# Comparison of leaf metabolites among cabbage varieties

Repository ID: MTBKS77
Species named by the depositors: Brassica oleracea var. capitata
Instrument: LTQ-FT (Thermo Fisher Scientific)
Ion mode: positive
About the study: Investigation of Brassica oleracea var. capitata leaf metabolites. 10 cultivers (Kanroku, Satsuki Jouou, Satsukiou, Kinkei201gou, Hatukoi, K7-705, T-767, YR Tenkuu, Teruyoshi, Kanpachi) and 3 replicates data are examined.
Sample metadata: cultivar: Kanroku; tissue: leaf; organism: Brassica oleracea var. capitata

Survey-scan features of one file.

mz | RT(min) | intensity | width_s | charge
223.472 | 35.48 | 1.1e4 | 70 | -
308.000 | 35.51 | 2.0e4 | 19 | -
381.026 | 35.51 | 7.8e3 | 11 | -
1120.643 | 35.54 | 6.4e3 | 19 | -
470.357 | 35.57 | 3.6e4 | 138 | -
811.439 | 35.57 | 1.0e4 | 32 | -
142.097 | 35.57 | 8.8e3 | 51 | -
811.376 | 35.60 | 2.3e4 | 98 | -
315.093 | 35.60 | 2.1e4 | 34 | -
726.346 | 35.60 | 1.1e4 | 31 | -
223.474 | 35.60 | 9.1e3 | 10 | -
1120.655 | 35.60 | 7.4e3 | 46 | -
309.997 | 35.64 | 2.0e4 | 23 | -
1102.621 | 35.64 | 1.2e4 | 23 | -
266.232 | 35.67 | 4.1e4 | 42 | -
540.927 | 35.67 | 8.8e3 | 53 | -
540.604 | 35.70 | 1.8e4 | 23 | -
224.185 | 35.70 | 1.3e4 | 62 | -
1101.617 | 35.73 | 1.6e4 | 53 | -
811.902 | 35.73 | 1.5e4 | 30 | -
657.264 | 35.73 | 8.8e3 | 11 | -
382.029 | 35.79 | 2.6e4 | 38 | -
235.184 | 35.79 | 1.7e4 | 8 | -
725.495 | 35.79 | 1.0e4 | 57 | -
554.175 | 35.79 | 5.7e3 | 15 | -
249.206 | 35.83 | 1.8e4 | 23 | -
1119.766 | 35.83 | 1.0e4 | 33 | -
235.165 | 35.83 | 6.1e3 | 11 | -
1133.741 | 35.86 | 1.6e4 | 56 | -
541.281 | 35.89 | 3.0e4 | 78 | -
308.000 | 35.89 | 2.1e4 | 19 | -
315.093 | 35.89 | 1.5e4 | 13 | -
707.432 | 35.89 | 8.6e3 | 50 | -
1118.794 | 35.92 | 8.6e3 | 13 | -
579.269 | 35.92 | 7.8e3 | 23 | -
694.400 | 35.95 | 4.5e4 | 12 | -
1104.704 | 35.95 | 1.2e4 | 34 | -
818.366 | 35.95 | 4.5e3 | 19 | -
1132.738 | 35.99 | 2.5e4 | 157 | -
315.093 | 35.99 | 2.0e4 | 25 | -
